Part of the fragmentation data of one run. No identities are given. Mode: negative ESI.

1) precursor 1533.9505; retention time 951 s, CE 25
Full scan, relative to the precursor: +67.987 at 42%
80.5925(53)
80.6351(64)
210.1407(80)
281.2477(100)
1355.0778(87)

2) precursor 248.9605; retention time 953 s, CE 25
112.9844(100)

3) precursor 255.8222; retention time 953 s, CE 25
219.8452(100)
219.8669(5)
255.8233(7)

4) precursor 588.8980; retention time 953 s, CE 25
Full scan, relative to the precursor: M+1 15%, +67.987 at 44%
81.9788(22)
112.9841(100)
143.0638(22)
144.0603(21)
189.0826(21)
202.2113(21)
248.9610(58)
438.9662(25)
500.5651(21)
504.1240(22)
504.9090(25)
552.1204(25)

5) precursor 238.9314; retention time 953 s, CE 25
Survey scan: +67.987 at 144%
98.1353(6)
102.9556(100)
112.9841(15)
159.0789(7)
195.1379(21)

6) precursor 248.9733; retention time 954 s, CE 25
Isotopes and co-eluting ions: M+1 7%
112.9844(2)
248.9732(100)

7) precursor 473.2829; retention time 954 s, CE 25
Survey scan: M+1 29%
97.4762(31)
97.4828(10)
208.3165(5)
231.0806(6)
249.8295(6)
305.4296(5)
473.2829(100)

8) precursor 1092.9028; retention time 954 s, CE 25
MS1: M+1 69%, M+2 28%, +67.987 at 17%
101.0230(6)
113.0228(22)
176.2063(6)
255.2332(100)
269.2489(9)
281.2495(5)
300.0153(5)
339.6698(5)
365.3419(10)
408.0046(5)
471.7292(6)
646.6126(26)
784.6168(5)
790.6601(17)
885.1124(7)
979.8735(6)

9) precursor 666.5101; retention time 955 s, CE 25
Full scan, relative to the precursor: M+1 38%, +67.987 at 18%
152.9953(61)
241.2167(100)
288.2935(39)
311.0821(21)
377.2104(56)

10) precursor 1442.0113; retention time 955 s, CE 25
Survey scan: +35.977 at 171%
78.9570(23)
152.9958(58)
267.2326(44)
268.2354(24)
281.2484(100)
412.0254(22)
417.2429(33)
426.9971(25)
533.5543(20)
911.7809(21)
1068.1841(22)
1358.8848(20)

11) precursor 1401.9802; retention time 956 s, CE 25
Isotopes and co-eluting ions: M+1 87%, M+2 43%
152.9950(56)
208.8533(28)
210.1649(24)
230.0438(41)
255.2327(80)
281.2475(100)
354.1151(34)
417.2400(46)
500.8025(35)
671.4653(32)
1091.7428(31)
1267.4309(34)

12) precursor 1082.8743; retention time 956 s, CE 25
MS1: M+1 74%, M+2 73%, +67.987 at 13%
130.9037(82)
146.1496(85)
285.7557(92)
431.2027(87)
611.0395(87)
827.4814(100)
894.8861(96)

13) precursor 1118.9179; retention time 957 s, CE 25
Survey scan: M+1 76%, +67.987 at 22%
101.1410(7)
113.0232(15)
152.0507(9)
201.8709(8)
233.0622(8)
268.1870(8)
281.2484(100)
295.2623(10)
361.0468(8)
365.3439(10)
646.6110(17)
790.6595(17)
808.6656(13)

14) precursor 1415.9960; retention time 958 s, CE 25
78.9568(33)
152.9955(68)
255.2332(33)
281.2486(100)
479.7990(24)
498.0936(28)
673.4760(34)
745.8798(24)
980.8844(28)

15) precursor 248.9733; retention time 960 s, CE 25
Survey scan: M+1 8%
112.9844(2)
248.9732(100)

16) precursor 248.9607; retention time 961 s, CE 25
112.9844(100)

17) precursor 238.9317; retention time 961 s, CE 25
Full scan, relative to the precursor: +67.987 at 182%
102.9555(100)
195.1388(15)

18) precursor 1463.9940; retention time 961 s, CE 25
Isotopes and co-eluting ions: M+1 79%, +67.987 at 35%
82.0618(94)
117.9861(91)
353.3262(94)
495.0413(100)
788.4431(96)

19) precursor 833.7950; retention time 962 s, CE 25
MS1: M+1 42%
177.0757(32)
444.7319(37)
580.2087(100)
813.4018(37)

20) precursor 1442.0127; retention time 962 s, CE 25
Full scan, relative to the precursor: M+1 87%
78.9571(26)
123.9919(22)
152.9950(76)
178.9608(22)
180.9470(27)
194.8013(27)
230.2057(37)
267.2331(55)
281.2486(100)
398.2141(29)
417.2391(35)
424.0005(25)

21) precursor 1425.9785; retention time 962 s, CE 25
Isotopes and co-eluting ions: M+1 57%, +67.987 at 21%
133.0717(24)
152.9949(43)
157.1701(24)
197.7854(23)
228.2023(26)
255.2326(100)
258.2702(27)
279.2354(37)
281.2486(85)
720.7808(26)
831.4597(51)
993.0585(31)
1070.3812(32)
1425.9707(47)

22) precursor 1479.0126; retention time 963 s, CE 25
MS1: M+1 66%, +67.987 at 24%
281.2487(100)
282.2526(37)
400.0158(29)
417.2401(29)
578.4906(29)
790.2904(34)
793.5759(30)
983.7193(28)

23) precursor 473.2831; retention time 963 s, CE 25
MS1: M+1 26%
98.8520(4)
198.1185(4)
243.8304(4)
339.2353(5)
473.2823(100)

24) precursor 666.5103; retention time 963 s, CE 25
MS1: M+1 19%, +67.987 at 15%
78.9572(21)
152.9950(63)
155.8295(18)
201.1859(22)
238.8366(23)
241.2174(100)
288.2924(44)
312.9304(22)
377.2101(73)
607.1235(22)

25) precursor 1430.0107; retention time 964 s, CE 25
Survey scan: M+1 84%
78.9569(24)
93.8848(4)
96.9676(6)
152.9949(49)
218.8777(5)
253.2172(8)
255.2332(38)
274.1588(4)
281.2488(100)
283.2641(9)
389.2141(5)
391.2267(20)
409.2358(10)
417.2417(34)
435.2517(16)
579.4089(4)
673.4799(18)
699.4968(15)
701.5117(5)
1429.9915(12)

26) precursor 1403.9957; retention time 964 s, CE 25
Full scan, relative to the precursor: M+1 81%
78.9576(33)
152.9951(59)
230.2161(5)
230.2365(5)
255.2329(100)
281.2488(81)
391.2256(45)
409.2363(11)
417.2413(32)
435.2521(8)
673.4828(75)
729.5042(7)
809.4733(6)
938.5654(5)
947.4510(4)
1084.8987(4)
1158.5372(5)
1403.9849(20)

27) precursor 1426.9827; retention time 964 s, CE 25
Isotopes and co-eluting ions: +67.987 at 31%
147.8166(27)
152.9949(41)
255.2341(91)
281.2477(100)
282.2908(22)
308.1478(24)
359.7407(25)
375.8547(25)
404.8374(24)
454.3080(27)
831.4551(32)
996.0060(25)
1314.4913(29)
1357.3632(27)

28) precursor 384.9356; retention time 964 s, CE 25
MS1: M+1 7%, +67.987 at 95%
94.6034(6)
97.4763(12)
111.6709(6)
112.9843(100)
180.9721(14)
183.1969(7)

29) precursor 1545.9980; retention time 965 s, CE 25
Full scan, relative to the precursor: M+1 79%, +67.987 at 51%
81.1863(37)
94.9246(28)
97.4769(44)
118.2447(30)
211.4050(29)
279.1426(27)
281.2473(62)
330.6446(26)
490.9574(26)
580.4166(100)
715.5114(31)
726.0358(30)
1161.8090(29)
1214.6320(35)

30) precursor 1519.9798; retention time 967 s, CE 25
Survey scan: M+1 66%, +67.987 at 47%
97.4801(28)
107.1293(27)
121.4244(25)
158.4796(34)
172.6246(31)
213.2123(30)
236.1527(26)
366.9484(26)
580.3664(40)
580.4528(100)
694.7409(30)

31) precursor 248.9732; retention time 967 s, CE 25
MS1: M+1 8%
112.9843(2)
248.9732(100)

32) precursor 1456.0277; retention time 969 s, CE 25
78.9577(18)
152.9949(32)
279.2333(7)
281.2486(100)
283.2639(6)
417.2409(36)
435.2524(12)
699.4969(25)
755.5233(5)
1456.0117(9)

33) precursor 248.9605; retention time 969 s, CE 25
112.9844(100)

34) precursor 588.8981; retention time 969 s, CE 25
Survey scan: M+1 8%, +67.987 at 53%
84.0522(26)
112.9842(100)
138.1081(27)
177.1342(26)
180.9720(31)
185.0697(29)
222.1079(29)
237.2063(42)
248.9597(39)
311.7199(33)
450.5146(35)
515.5051(34)

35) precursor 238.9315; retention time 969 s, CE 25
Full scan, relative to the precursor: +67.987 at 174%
102.9555(100)
112.9847(6)
135.9072(5)
174.9962(4)
195.1389(11)

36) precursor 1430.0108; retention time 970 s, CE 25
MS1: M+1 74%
78.9569(22)
120.9190(7)
152.9948(43)
177.7924(8)
230.2854(12)
253.2147(9)
255.2320(43)
279.2337(8)
281.2490(100)
283.2648(14)
322.9754(7)
391.2270(11)
417.2411(33)
435.2493(7)
673.4781(24)
699.4961(24)
864.8967(7)
919.4796(8)
945.5896(8)
974.8246(9)

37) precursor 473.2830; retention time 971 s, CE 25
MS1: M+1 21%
97.4793(22)
123.1760(7)
131.2184(6)
142.7845(5)
473.2828(100)

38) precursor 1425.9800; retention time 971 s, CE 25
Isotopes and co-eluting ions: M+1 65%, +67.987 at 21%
274.2825(47)
281.2480(100)
495.5717(61)
897.9166(63)

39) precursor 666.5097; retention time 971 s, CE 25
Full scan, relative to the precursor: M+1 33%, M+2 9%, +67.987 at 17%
152.9941(39)
241.2169(100)
268.0039(18)
288.2928(24)
290.2273(21)
300.0208(23)
377.2114(57)
421.4373(19)
550.0327(21)
580.4006(84)
580.4797(21)
593.2854(24)
652.9662(19)
666.5128(37)

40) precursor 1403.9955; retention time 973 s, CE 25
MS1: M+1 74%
78.9570(38)
134.9772(17)
142.1626(16)
152.9950(56)
255.2328(100)
281.2494(94)
391.2241(34)
417.2426(28)
435.2530(26)
468.5374(18)
673.4814(62)
811.7021(24)
1268.0267(20)
1404.0022(31)

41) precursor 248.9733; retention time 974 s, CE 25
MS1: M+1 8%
112.9844(2)
248.9732(100)

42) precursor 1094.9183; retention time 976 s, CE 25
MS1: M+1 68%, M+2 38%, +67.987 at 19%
113.0229(13)
255.2328(100)
282.1887(8)
648.6276(17)
703.1790(8)
792.6713(19)

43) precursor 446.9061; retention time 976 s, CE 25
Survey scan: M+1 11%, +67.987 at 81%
97.4774(36)
98.3715(17)
164.5338(15)
174.9559(100)
187.9048(16)
196.4916(17)
242.9433(49)

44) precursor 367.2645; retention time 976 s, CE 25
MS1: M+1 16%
94.9229(15)
231.9320(9)
245.8448(8)
367.2641(100)

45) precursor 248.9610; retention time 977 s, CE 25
112.9844(100)

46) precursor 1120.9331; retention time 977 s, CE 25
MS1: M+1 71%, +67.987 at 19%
76.1115(5)
101.0228(7)
113.0230(11)
119.9792(5)
270.3246(5)
281.2486(100)
295.2644(10)
367.3605(13)
401.8380(6)
434.4049(6)
648.6298(20)
792.6750(14)
876.0962(5)

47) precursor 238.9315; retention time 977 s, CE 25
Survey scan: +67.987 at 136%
102.9555(100)
112.9839(10)
195.1385(8)

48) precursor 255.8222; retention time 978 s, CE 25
119.9456(17)
202.7754(6)
219.8451(100)
219.8654(11)
222.7851(5)

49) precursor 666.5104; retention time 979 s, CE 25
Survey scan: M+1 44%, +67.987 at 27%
84.0381(12)
152.9951(29)
167.2142(13)
193.7927(15)
194.9131(16)
241.2173(100)
285.0591(15)
288.2949(28)
357.2949(18)
377.2093(52)
432.8929(18)
476.8614(15)
666.5089(18)

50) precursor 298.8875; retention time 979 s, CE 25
94.9237(100)
102.9552(16)
104.9524(22)
105.9110(10)
252.9951(12)

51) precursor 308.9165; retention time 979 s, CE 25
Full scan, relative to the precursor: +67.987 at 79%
88.8719(7)
104.9527(100)
112.9841(17)
210.9653(8)
220.8529(8)

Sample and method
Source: Homo sapiens
MS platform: Thermo Q Exactive Orbitrap
Study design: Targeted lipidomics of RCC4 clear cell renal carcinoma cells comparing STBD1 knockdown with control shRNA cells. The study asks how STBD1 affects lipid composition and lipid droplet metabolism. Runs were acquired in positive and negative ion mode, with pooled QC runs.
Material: renal cancer cells
Strain: RCC4
Extract: methanol-chloroform lipid extraction
Genotype: STBD1 knockdown (shSTBD1)
Medium: DMEM with 10% fetal bovine serum
Method: negative ion mode
Dataset: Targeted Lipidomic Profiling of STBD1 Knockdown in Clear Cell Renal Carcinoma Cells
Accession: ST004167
